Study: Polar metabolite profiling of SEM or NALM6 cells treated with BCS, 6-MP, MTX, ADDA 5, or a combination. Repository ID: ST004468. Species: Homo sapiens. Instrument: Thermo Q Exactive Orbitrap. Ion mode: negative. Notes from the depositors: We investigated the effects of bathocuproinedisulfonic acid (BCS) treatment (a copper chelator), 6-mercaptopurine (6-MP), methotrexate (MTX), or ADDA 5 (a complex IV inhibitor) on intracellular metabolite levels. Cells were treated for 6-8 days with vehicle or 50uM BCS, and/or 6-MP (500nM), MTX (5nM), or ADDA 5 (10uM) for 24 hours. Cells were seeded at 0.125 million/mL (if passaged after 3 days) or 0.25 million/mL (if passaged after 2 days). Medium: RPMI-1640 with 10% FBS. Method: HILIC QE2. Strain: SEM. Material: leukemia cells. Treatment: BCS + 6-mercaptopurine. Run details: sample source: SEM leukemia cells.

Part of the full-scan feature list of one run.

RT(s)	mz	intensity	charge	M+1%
442	110.026	4.0e5	-	-
442	122.026	3.4e5	-	-
442	201.053	3.2e5	-	-
442	200.998	3.2e5	-	-
442	157.125	3.1e5	-	-
442	126.021	2.9e5	-	-
442	143.109	2.9e5	-	-
442	185.988	2.6e5	-	-
442	123.010	2.3e5	-	-
442	137.026	2.2e5	-	-
442	178.993	2.2e5	-	-
443	242.029	1.5e6	1	21
443	255.233	7.7e5	-	-
443	397.041	7.0e5	-	-
443	273.062	5.0e5	-	-
443	317.052	3.3e5	-	-
443	366.970	2.5e5	-	-
443	287.058	2.0e5	-	-
444	351.012	2.8e6	1	14
444	322.003	2.6e6	1	18
444	245.039	2.6e6	1	8
444	265.056	2.2e6	1	8
444	276.988	2.2e6	-	-
444	593.960	1.9e6	-	-
444	126.906	1.7e6	-	-
444	409.043	1.7e6	1	15
444	586.993	1.7e6	1	17
444	397.964	1.5e6	-	-
444	298.003	1.5e6	1	17
444	315.017	1.5e6	-	-
444	406.993	1.2e6	1	17
444	319.987	1.0e6	1	10
444	136.042	9.9e5	-	-
444	303.036	9.4e5	-	-
444	405.029	9.0e5	1	20
444	465.070	8.8e5	-	-
444	387.821	8.2e5	-	-
444	294.994	7.2e5	-	-
444	367.006	6.8e5	1	16
444	460.079	6.8e5	-	-
444	245.999	6.7e5	-	-
444	259.046	6.0e5	-	-
444	426.938	5.9e5	1	30
444	151.062	5.1e5	-	-
444	514.030	4.7e5	1	28
444	487.095	4.3e5	-	-
444	408.047	4.2e5	-	-
444	295.885	4.2e5	-	-
444	183.031	4.0e5	-	-
444	166.016	4.0e5	-	-
444	308.991	3.9e5	-	-
444	297.883	3.7e5	-	-
444	394.987	3.6e5	-	-
444	449.030	3.6e5	-	-
444	317.024	3.3e5	-	-
444	425.004	3.1e5	-	-
444	286.919	3.1e5	-	-
444	360.038	2.9e5	-	-
444	281.028	2.9e5	-	-
444	360.996	2.7e5	-	-
444	244.047	2.7e5	-	-
444	379.978	2.7e5	-	-
444	535.075	2.6e5	-	-
444	405.048	2.6e5	-	-
444	422.004	2.5e5	-	-
444	154.964	2.5e5	-	-
444	237.125	2.4e5	-	-
444	464.074	2.4e5	-	-
444	246.024	2.4e5	-	-
444	124.042	2.3e5	-	-
444	278.983	2.3e5	-	-
444	433.044	2.2e5	-	-
444	182.996	2.0e5	-	-
444	401.057	2.0e5	-	-
444	291.974	1.9e5	-	-
444	262.057	1.9e5	-	-
444	502.981	1.9e5	-	-
444	485.079	1.9e5	-	-
444	217.016	1.9e5	-	-
445	350.975	1.6e6	1	13
445	139.991	3.2e5	-	-
445	233.982	2.6e5	-	-
446	343.029	1.9e5	-	-
447	390.037	2.6e6	-	-
447	289.029	2.3e6	-	-
447	278.013	1.4e6	-	-
447	265.057	1.1e6	-	-
447	245.039	8.6e5	-	-
448	190.095	2.5e6	-	-
448	180.068	2.1e6	-	-
448	397.041	1.4e6	1	14
448	228.997	1.3e6	-	-
448	153.021	9.3e5	-	-
448	212.076	8.9e5	-	-
448	201.041	8.1e5	-	-
448	123.016	5.7e5	-	-
448	113.026	5.3e5	-	-
448	125.026	3.0e5	-	-
448	166.055	2.9e5	-	-
448	186.088	2.3e5	-	-
448	243.032	2.2e5	-	-
448	153.032	1.9e5	-	-
451	276.988	2.8e6	-	-
451	275.980	2.5e6	-	-
451	426.938	1.4e6	1	16
451	586.993	1.3e6	-	-
451	261.981	1.2e6	-	-
451	228.013	1.0e6	1	11
451	232.974	9.2e5	-	-
451	321.001	8.4e5	-	-
451	321.985	8.4e5	-	-
451	242.982	7.7e5	-	-
451	233.982	7.5e5	-	-
451	277.996	7.0e5	-	-
451	245.982	6.1e5	-	-
451	245.972	5.9e5	-	-
451	395.174	5.7e5	-	-
451	410.960	5.6e5	1	12
451	277.944	5.5e5	-	-
451	258.978	4.6e5	-	-
451	416.948	3.8e5	-	-
451	380.986	3.8e5	-	-
451	336.020	3.8e5	-	-
451	398.957	3.6e5	-	-
451	241.021	3.5e5	-	-
451	394.763	3.3e5	-	-
451	244.974	3.0e5	-	-
451	269.039	3.0e5	-	-
451	301.011	2.9e5	-	-
451	261.211	2.6e5	-	-
451	278.984	2.4e5	-	-
451	228.979	2.4e5	-	-
451	293.176	2.3e5	-	-
451	392.987	2.3e5	-	-
451	287.058	2.2e5	-	-
451	394.750	2.1e5	-	-
451	242.177	2.0e5	-	-
451	277.975	2.0e5	-	-
451	122.992	2.8e6	-	-
451	110.992	2.7e6	-	-
451	109.042	8.6e5	-	-
451	193.009	5.7e5	-	-
451	227.005	5.1e5	-	-
451	205.987	4.5e5	-	-
451	230.982	3.1e5	-	-
451	132.058	2.4e5	-	-
451	151.982	2.3e5	-	-
451	164.990	2.2e5	-	-
453	790.942	2.5e6	-	-
453	396.971	1.2e6	-	-
453	243.051	7.7e5	-	-
453	275.041	7.4e5	-	-
453	303.036	5.2e5	-	-
453	625.952	2.7e5	-	-
453	277.057	2.5e5	-	-
453	322.980	2.4e5	-	-
453	98.743	2.0e5	-	-
453	276.017	2.0e5	-	-
454	111.010	2.0e6	-	-
454	85.029	1.9e6	-	-
454	190.037	1.7e6	-	-
454	220.036	1.6e6	1	22
454	249.062	6.9e5	-	-
454	233.031	4.9e5	-	-
454	297.047	4.4e5	-	-
454	453.089	3.5e5	-	-
454	401.058	3.1e5	-	-
454	398.058	2.9e5	-	-
454	229.977	2.1e5	-	-
455	335.017	2.5e6	-	-
455	304.036	2.0e6	-	-
455	461.075	1.6e6	-	-
455	320.043	1.6e6	-	-
455	293.052	1.0e6	-	-
455	351.012	1.0e6	-	-
455	323.043	8.4e5	-	-
455	406.044	7.8e5	-	-
455	374.078	7.1e5	-	-
455	277.037	6.1e5	-	-
455	253.002	4.9e5	-	-
455	319.047	4.4e5	-	-
455	531.116	4.1e5	1	28
455	479.085	4.0e5	-	-
455	407.064	2.6e5	-	-
457	476.086	5.6e5	1	20
460	75.009	1.5e6	-	-
460	110.992	8.3e5	-	-
460	273.976	8.2e5	-	-
460	303.974	7.9e5	-	-
460	275.979	7.3e5	-	-
460	232.974	4.6e5	-	-
460	261.981	4.3e5	-	-
460	231.990	3.1e5	-	-
460	231.983	2.6e5	-	-
460	245.972	2.4e5	-	-
460	245.982	2.1e5	-	-
461	218.036	2.6e6	-	-
461	374.078	4.9e5	-	-
461	376.078	2.9e5	-	-
461	253.002	2.0e5	-	-
